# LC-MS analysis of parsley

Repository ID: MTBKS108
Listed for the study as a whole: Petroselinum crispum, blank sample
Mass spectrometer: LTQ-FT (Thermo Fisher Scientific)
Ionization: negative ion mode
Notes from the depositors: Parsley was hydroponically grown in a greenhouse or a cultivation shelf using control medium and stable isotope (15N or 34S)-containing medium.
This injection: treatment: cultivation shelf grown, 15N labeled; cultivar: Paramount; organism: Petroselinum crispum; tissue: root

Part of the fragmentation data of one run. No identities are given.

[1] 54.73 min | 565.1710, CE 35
535.3483 100
369.2710 52
491.2421 39
271.2057 29
315.1243 27
385.1873 25
386.0531 17
270.2495 11
269.1287 10
521.2736 10

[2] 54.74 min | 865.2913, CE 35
553.1804 100
311.1314 76
505.2605 59
535.2965 39
554.1826 35
357.2442 34
506.2976 30
411.2477 26
517.3846 22
507.2974 20

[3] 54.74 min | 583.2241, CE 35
309.2191 100
275.1671 9
257.1340 7
291.1532 7
539.4465 7
565.1503 6
537.3329 5
308.1113 4
417.4372 2
412.9394 2

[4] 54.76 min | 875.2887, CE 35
599.2985 100
745.2831 91
857.3545 65
598.6855 45
291.2198 36
307.1724 36
567.3307 29
744.2217 26
275.1332 21
856.2820 20

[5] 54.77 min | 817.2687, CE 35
799.4481 100
509.3173 45
798.4811 38
543.2053 17
508.2940 13
491.2280 12
745.4105 12
781.3821 6
542.2407 6
490.1397 5

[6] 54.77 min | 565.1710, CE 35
535.3384 100
369.1987 63
491.2494 32
315.2112 27
386.1149 27
271.1529 23
385.1468 20
314.0831 14
547.2838 13
521.3918 12

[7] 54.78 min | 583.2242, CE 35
309.1571 100
308.2650 8
257.0612 6
275.1448 6
543.3287 4
180.9849 4
307.3539 3
565.3826 3
291.0400 3
179.1073 2

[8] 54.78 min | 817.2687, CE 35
543.2510 100
800.2862 64
801.2898 56
509.2081 35
542.3073 25
491.2260 20
510.2913 13
508.3618 10
525.2181 9
544.2458 6

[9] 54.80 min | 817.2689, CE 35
543.2198 100
800.2811 63
801.3151 62
509.2634 37
542.2878 31
491.2587 24
510.2079 16
525.2993 14
508.3177 9
544.2446 8

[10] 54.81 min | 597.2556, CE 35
579.3366 100
541.3657 98
553.2056 33
505.4520 25
519.3602 20
537.2221 11
477.3583 9
475.3796 8
255.1209 7
535.0793 7

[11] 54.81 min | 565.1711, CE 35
535.2813 100
369.1640 60
315.2401 32
271.1712 30
491.3297 28
269.0482 27
385.2238 23
386.0848 21
270.0980 21
521.4022 10

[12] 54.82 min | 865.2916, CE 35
505.3530 100
553.3336 88
311.1401 63
535.2651 47
357.1527 39
411.1526 37
507.1994 29
517.1741 15
821.5058 11
819.1417 9

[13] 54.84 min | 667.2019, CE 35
637.3862 100
337.1532 72
311.1967 71
649.2589 42
355.1443 37
325.2607 30
323.2137 27
517.2665 18
322.0933 16
219.1452 13

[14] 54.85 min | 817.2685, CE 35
543.2445 100
800.3657 82
801.2917 52
509.2476 35
542.2557 28
491.2017 18
525.2075 16
510.2188 14
544.1063 12
508.2657 8

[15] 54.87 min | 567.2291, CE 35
523.3027 100
537.3394 16
369.2906 6
489.3220 6
505.3405 5
549.2092 4
493.4020 4
471.3885 3
398.2386 3
386.1229 2

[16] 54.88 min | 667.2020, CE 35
637.3259 100
311.1679 71
337.2075 66
649.2534 46
355.1499 33
325.2546 27
323.2497 22
517.3420 16
322.1316 13
621.1573 13

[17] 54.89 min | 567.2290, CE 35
523.2744 100
537.3545 9
489.3036 5
471.3609 4
505.3431 4
369.1367 4
398.1768 2
385.0642 2
549.3405 2
519.3873 1

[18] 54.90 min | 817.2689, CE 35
799.2734 100
509.2249 45
800.3110 42
543.2412 19
491.2216 13
542.2363 12
510.2448 9
745.3693 8
508.3925 6
781.3296 5

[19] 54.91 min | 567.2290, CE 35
524.4047 100
523.4573 18
490.2667 7
538.3695 6
472.1726 5
537.4809 5
550.4274 4
369.2662 3
399.2184 3
506.2743 3

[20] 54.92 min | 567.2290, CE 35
523.2725 100
537.4764 5
489.3753 5
505.2879 4
398.2421 3
471.3417 2
369.2670 2
549.1984 1
315.2736 1

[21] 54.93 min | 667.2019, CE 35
637.3282 100
337.1662 68
311.2088 67
649.2595 44
355.2471 34
325.1826 29
323.2185 27
621.1877 21
517.3755 16
322.1585 15

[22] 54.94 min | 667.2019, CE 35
638.3450 100
311.0651 95
337.1892 66
637.2626 66
338.2867 56
650.3693 52
312.1523 50
323.1288 44
622.1287 33
355.1658 32

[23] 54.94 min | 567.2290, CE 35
524.3151 100
523.4453 24
506.3839 5
538.3570 5
490.2215 5
472.3104 3
537.2823 3
489.1693 2
386.1655 2
399.3307 2

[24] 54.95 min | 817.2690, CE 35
799.3095 100
509.2208 38
800.3466 36
543.2578 18
542.2418 17
491.2298 9
745.4699 8
510.3234 7
508.3989 7
781.2643 5

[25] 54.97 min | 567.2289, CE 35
524.3057 100
523.2511 11
490.4022 6
506.3050 4
472.3021 3
538.2965 1
399.2795 1
398.2362 1
419.0571 1

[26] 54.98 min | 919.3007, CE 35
901.4138 100
900.4547 89
889.5541 86
870.6508 67
776.6522 54
739.3373 46
722.4420 43
789.5351 39
540.0030 38
723.7486 37

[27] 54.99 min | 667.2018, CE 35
638.2781 100
311.1866 81
337.1542 72
622.3433 64
637.3365 54
650.3098 52
355.2585 43
338.1909 43
323.2011 41
325.1682 32

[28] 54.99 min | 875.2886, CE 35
601.3528 100
600.2920 94
746.3620 86
858.3421 73
747.2652 67
859.3625 39
599.2592 34
307.0552 32
568.3411 27
745.3682 24

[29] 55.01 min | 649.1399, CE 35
605.2379 100
519.3636 6
298.0743 4
621.0681 4
630.8649 4
563.6507 3
613.5623 3
602.8979 3
487.2798 3
423.3033 2

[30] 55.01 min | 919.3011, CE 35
889.4598 100
900.5402 83
761.4619 81
901.4288 63
904.3743 58
725.6116 38
690.7097 37
875.3331 34
545.3676 33
644.9333 29

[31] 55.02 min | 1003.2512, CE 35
806.9667 100
873.4371 99
974.2073 62
874.1194 48
958.4495 45
741.3029 40
710.5208 39
672.3142 38
972.4595 35
614.7701 32

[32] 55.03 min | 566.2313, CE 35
522.3205 100
271.2159 14
269.1027 12
272.2340 10
462.4369 10
392.4004 7
548.6872 7
325.3533 5
386.1851 5
481.2109 5

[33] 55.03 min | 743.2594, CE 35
567.3530 100
545.3328 32
699.3355 27
725.1788 27
695.3435 27
707.3085 23
309.2020 18
566.7377 16
275.0385 15
563.3360 7

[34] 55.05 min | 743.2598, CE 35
567.2590 100
725.3467 25
707.2382 19
545.2063 18
699.2653 16
309.2257 15
695.3802 14
275.1235 9
566.6040 9
291.1577 4

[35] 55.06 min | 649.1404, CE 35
605.3597 100
604.4096 15
631.2673 7
589.2681 5
504.6725 4
338.0717 3
634.4044 3
568.1107 3
615.4171 2
591.4977 2

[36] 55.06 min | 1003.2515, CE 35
985.2897 100
915.0511 71
958.3271 59
957.5881 44
761.1836 41
969.7383 40
381.2849 38
941.5166 37
693.3489 35
882.3864 34

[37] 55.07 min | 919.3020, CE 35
889.4504 100
901.4762 84
743.5130 78
900.5792 66
721.5235 63
861.2615 59
875.1815 57
825.6324 45
567.3535 41
690.4745 40

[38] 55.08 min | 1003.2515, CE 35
985.6099 100
873.4880 63
949.8179 61
967.0944 58
986.2303 49
941.2622 46
609.6248 31
745.5464 27
597.4052 20
827.8475 20

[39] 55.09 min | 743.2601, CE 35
567.2582 100
707.2651 26
725.3060 19
566.4169 16
695.4324 15
309.2268 10
545.4019 8
275.2440 8
699.4056 8
724.6385 8

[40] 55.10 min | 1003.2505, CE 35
874.1709 100
985.1958 100
984.2450 94
958.4008 84
873.4551 62
540.2395 60
929.3422 59
614.3209 43
509.9170 41
938.7570 40

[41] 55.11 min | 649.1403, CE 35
605.2454 100
604.4158 10
631.4075 4
511.2587 4
587.0824 3
561.2205 3
603.4318 3
465.2908 3
451.4360 3
417.1728 3

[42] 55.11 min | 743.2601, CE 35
568.3134 100
567.2312 45
726.3002 32
708.3638 28
696.4168 18
700.4118 10
309.1615 10
275.2224 8
310.2345 7
707.2348 6

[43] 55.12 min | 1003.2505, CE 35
873.4919 100
960.3162 87
959.4277 62
917.6050 56
412.9359 50
843.3577 47
855.2484 37
776.3971 35
874.4412 32
605.0798 30

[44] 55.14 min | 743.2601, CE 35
568.2643 100
567.3353 34
708.2560 27
696.3699 26
726.2142 25
309.1837 11
700.4530 11
275.1387 10
257.0051 5
546.2832 5

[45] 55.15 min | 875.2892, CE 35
599.2900 100
745.3314 70
857.4091 48
307.1044 40
567.2830 36
291.2303 31
598.3093 28
744.4226 25
275.1651 20
831.3432 19

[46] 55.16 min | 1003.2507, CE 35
874.5339 100
959.6006 89
960.6750 87
941.6324 86
711.5487 75
985.2059 70
620.7495 61
785.7330 55
849.2457 55
649.0857 47

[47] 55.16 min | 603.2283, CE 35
557.1893 100
559.3292 24
585.4301 21
475.3292 19
293.2584 18
561.3264 14
265.1881 13
539.2483 10
515.4667 9
543.3081 9

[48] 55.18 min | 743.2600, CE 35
545.2090 100
269.0712 37
568.2211 13
475.3264 11
563.2798 6
569.3792 5
726.1877 5
708.2572 4
309.1112 4
567.1398 4

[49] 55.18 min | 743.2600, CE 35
568.2462 100
567.1360 39
708.3643 28
726.2375 25
696.4162 18
309.1975 10
700.4070 8
275.0949 8
545.3076 7
546.3704 6

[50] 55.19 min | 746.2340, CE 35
545.2373 100
546.2432 85
269.0905 56
270.1321 19
475.2581 14
563.2777 7
476.3802 6
564.3338 5
625.3309 5
728.3661 4

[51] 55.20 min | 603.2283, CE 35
557.2463 100
585.4206 15
561.4183 15
293.1495 14
530.4008 12
259.3124 11
411.3658 10
309.1489 9
517.4434 8
514.5352 8

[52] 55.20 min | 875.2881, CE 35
599.2742 100
745.3564 63
856.3765 44
857.3229 40
598.4501 34
291.2509 29
831.2651 27
307.1960 20
567.3192 20
744.4271 16

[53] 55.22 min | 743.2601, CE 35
545.2476 100
269.0693 37
568.2824 13
475.2623 9
563.2359 6
726.2431 5
567.4935 4
625.2672 3
708.2675 3
569.2297 3

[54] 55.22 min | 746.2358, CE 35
546.3054 100
545.2986 86
269.0798 49
270.0977 24
475.2809 9
476.3865 9
564.2662 8
563.2095 5
728.3293 4
625.2570 3

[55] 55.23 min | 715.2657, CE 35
309.1548 100
308.2558 18
405.3485 17
696.4547 16
697.3784 14
257.0785 13
275.1863 9
671.3056 7
291.1134 5
653.3066 4

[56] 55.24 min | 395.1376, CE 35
257.0747 100
241.0699 59
239.0690 31
259.0797 6
211.0722 3
138.9530 2
330.9791 2
351.1989 1

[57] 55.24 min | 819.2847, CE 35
543.2504 100
801.4114 29
509.2458 29
800.4795 27
542.1684 25
491.2676 18
525.1266 11
379.2014 8
508.3807 7
767.3322 5

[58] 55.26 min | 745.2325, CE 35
545.2715 100
546.2641 67
269.0601 49
270.1620 15
475.2802 12
476.3995 7
563.2580 6
564.2963 6
431.2606 3
727.3207 3

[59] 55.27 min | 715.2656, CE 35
309.1084 100
405.3574 17
308.2225 17
696.2509 16
697.2914 16
257.0995 8
291.1118 8
275.0682 7
584.3813 4
671.2437 4

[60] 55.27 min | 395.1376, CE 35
257.0214 100
241.0530 59
238.9727 40
259.1673 5
211.1006 4
138.9664 2
331.0369 2
128.9553 2
351.1956 2
349.1502 1

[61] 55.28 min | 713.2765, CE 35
695.4644 100
583.3220 46
309.1270 45
694.6871 34
437.2536 27
403.3308 23
291.1263 21
669.2589 15
275.2085 13
257.1739 11

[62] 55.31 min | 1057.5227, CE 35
701.5603 100
523.5175 27
745.5892 19
907.3298 9
757.4822 9
595.4811 5
863.3759 1

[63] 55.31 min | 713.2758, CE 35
695.4352 100
309.1776 56
583.1801 51
437.2453 35
403.2292 21
257.1089 20
694.3299 17
291.1005 15
308.1462 14
275.2431 10

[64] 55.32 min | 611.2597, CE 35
533.2045 100
593.0539 34
531.2682 7
457.4070 6
567.2902 5
593.7861 3
275.0345 3
429.4767 3
484.4608 3
449.5289 2

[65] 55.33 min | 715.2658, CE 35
309.0721 100
697.3909 15
405.2164 14
310.1901 12
257.0908 9
275.2106 6
698.3235 5
291.1314 4
406.3193 4
671.3335 4

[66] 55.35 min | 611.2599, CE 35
533.2391 100
593.2376 35
531.2643 13
592.6152 8
567.4186 5
524.9587 4
461.1650 4
535.6024 3
457.3641 3
521.4811 3

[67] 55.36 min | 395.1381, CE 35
257.0855 100
240.9987 56
238.9822 33
258.8745 6
330.9635 3
166.8751 3
351.2492 3
349.1055 2
138.9888 2
210.9596 2

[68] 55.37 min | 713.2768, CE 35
695.4459 100
309.2155 43
583.4487 22
437.2667 21
403.3646 15
291.1571 12
694.3520 11
275.0411 10
669.4536 9
308.2607 9

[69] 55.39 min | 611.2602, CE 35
533.1182 100
593.0870 38
532.1479 12
531.2433 11
509.2048 5
588.8256 5
575.9952 3
399.3291 3
311.0782 3
533.7220 3

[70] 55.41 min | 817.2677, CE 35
799.1570 100
509.3226 25
491.2270 14
773.4391 12
508.7137 12
543.2972 9
687.3499 5
783.2550 5
772.5577 5
457.1189 4

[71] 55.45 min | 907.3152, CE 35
631.3549 100
889.2409 51
777.4118 36
613.2728 21
599.3343 20
309.1711 14
630.5554 12
479.3715 11
776.5061 7
632.4556 7

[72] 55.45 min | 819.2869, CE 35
543.2454 100
801.4352 57
509.2174 29
800.5583 26
491.0327 18
542.1890 16
525.2024 16
489.2171 12
311.0714 9
471.2315 9

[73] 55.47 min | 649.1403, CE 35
487.3707 100
605.3661 27
486.3725 14
589.2778 4
631.2502 3
529.3206 3
469.2212 2
603.3254 2
604.6215 2
612.9265 1

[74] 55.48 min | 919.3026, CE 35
901.0944 100
722.4294 48
783.5911 30
889.2720 22
874.3310 22
875.3051 18
547.2079 17
790.3066 15
743.3792 14
763.8594 13

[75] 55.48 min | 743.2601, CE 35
567.3109 100
725.3864 73
545.3015 70
699.2897 58
707.3342 43
563.1411 16
275.0891 15
566.0388 14
697.2541 10
467.1404 8

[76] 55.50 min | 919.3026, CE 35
875.6066 100
798.4188 64
897.7912 58
901.6111 48
292.2028 44
807.8303 39
561.1953 36
874.0367 29
437.1585 27
844.7135 27

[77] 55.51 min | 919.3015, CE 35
901.4450 100
875.2932 47
722.4223 41
739.7319 35
874.5607 34
766.3294 24
839.3287 22
821.2060 22
861.5618 20
561.2651 20

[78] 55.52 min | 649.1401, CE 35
487.3014 100
605.3405 32
486.5662 15
588.8519 5
481.4314 4
480.4132 4
416.9480 2
589.4955 2
559.1882 2
313.1169 1

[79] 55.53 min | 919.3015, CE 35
875.9057 100
363.2669 83
901.2718 78
825.5101 76
488.0931 58
765.3318 54
902.5721 45
671.2713 45
602.6503 40
832.5520 34

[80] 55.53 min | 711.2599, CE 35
309.1667 100
693.1647 13
257.0658 9
308.0256 9
291.2371 8
275.2563 7
549.2986 5
648.2464 4
581.3628 4
667.3555 4

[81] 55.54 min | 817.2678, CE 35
799.2451 100
509.2400 38
798.4766 17
491.3214 13
773.2621 8
543.2874 8
475.1653 8
745.3618 7
379.2913 6
508.2016 6

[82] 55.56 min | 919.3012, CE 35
875.3231 100
901.1859 84
743.4444 50
897.1064 42
722.4442 35
873.5679 29
363.1187 29
845.4320 28
891.4623 21
821.2292 21

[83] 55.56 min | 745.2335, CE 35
545.2223 100
269.1611 39
563.2898 18
475.2944 9
727.3938 4
701.2106 3
431.2007 2
310.9818 2
309.1104 2
726.3364 1

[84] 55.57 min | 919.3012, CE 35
902.2603 100
901.2972 59
876.0370 47
857.2623 35
539.8057 32
871.7349 29
488.2288 26
752.4147 25
417.4376 21
888.4893 18

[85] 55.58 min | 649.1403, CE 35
487.2974 100
605.2505 31
603.2762 7
486.2691 6
529.3012 3
632.7276 3
479.7451 3
589.1276 3
469.3725 3
587.7235 3

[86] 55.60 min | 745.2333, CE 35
545.2139 100
269.1675 40
563.3307 17
475.3342 8
727.3802 4
625.2691 2
701.4473 2
431.2357 2
700.7854 2
309.1609 2

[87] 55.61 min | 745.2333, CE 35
546.3336 100
545.2745 86
269.0454 51
563.2303 20
270.0802 20
564.3191 17
475.2351 11
476.3536 8
702.3359 5
728.4526 5

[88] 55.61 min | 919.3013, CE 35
903.4720 100
877.2025 99
799.3325 88
897.5791 48
859.4558 46
873.5463 42
551.3055 38
875.2678 37
385.1549 37
822.3933 36

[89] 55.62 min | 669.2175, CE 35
311.1802 100
357.2510 14
343.3174 7
501.3609 3
392.3607 3
296.2081 3
651.2586 2
625.3129 2
507.2176 2
487.0410 1

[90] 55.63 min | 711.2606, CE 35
309.1050 100
549.2869 19
308.1796 13
693.0912 13
257.0374 8
274.9285 7
648.1285 6
291.0890 5
667.1591 5
647.2740 5

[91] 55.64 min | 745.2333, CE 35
545.3110 100
269.0588 37
563.3250 21
475.1973 8
727.2866 3
625.1561 3
701.2781 3
431.3008 2
309.1515 1

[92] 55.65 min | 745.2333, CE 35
546.2618 100
545.2474 70
269.1080 44
270.1816 22
563.2295 19
564.3117 15
476.2369 8
475.3124 6
728.3027 4
701.6952 4

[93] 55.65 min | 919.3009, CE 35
902.5423 100
551.5012 94
741.5182 81
885.0289 74
833.3346 73
553.3395 72
505.4160 65
877.6437 57
824.7585 55
789.4797 50

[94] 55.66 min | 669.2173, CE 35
311.1121 100
357.1900 16
343.2313 8
392.3945 6
391.3966 4
393.4711 4
296.0242 3
501.1447 3
339.0401 2
507.1995 2

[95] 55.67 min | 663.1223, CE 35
619.2004 100
577.2266 31
645.2538 3
415.1716 2
459.1924 1

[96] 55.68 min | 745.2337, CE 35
546.3242 100
545.2601 56
269.0816 38
270.1419 23
564.2336 15
563.2742 12
476.3112 8
475.4050 6
728.3140 5
702.3661 4

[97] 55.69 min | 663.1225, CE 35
619.2780 100
577.2596 38
645.2271 2
617.1464 2
415.1794 2
627.5047 1

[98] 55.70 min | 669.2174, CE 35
311.0953 100
392.2896 20
391.3890 14
393.2515 12
357.2396 11
343.2911 5
507.4306 4
296.1175 3
651.4429 2
650.3481 2

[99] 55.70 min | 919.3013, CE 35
902.9664 100
877.3668 45
723.4284 38
788.8268 37
759.4164 35
800.2015 33
903.7702 32
452.2907 31
507.0833 29
689.8443 27

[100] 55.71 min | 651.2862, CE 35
275.2028 100
375.3436 51
607.3220 23
257.0327 17
475.3676 7
309.1381 5
633.1728 5
605.3061 4
213.1570 4
477.0352 3
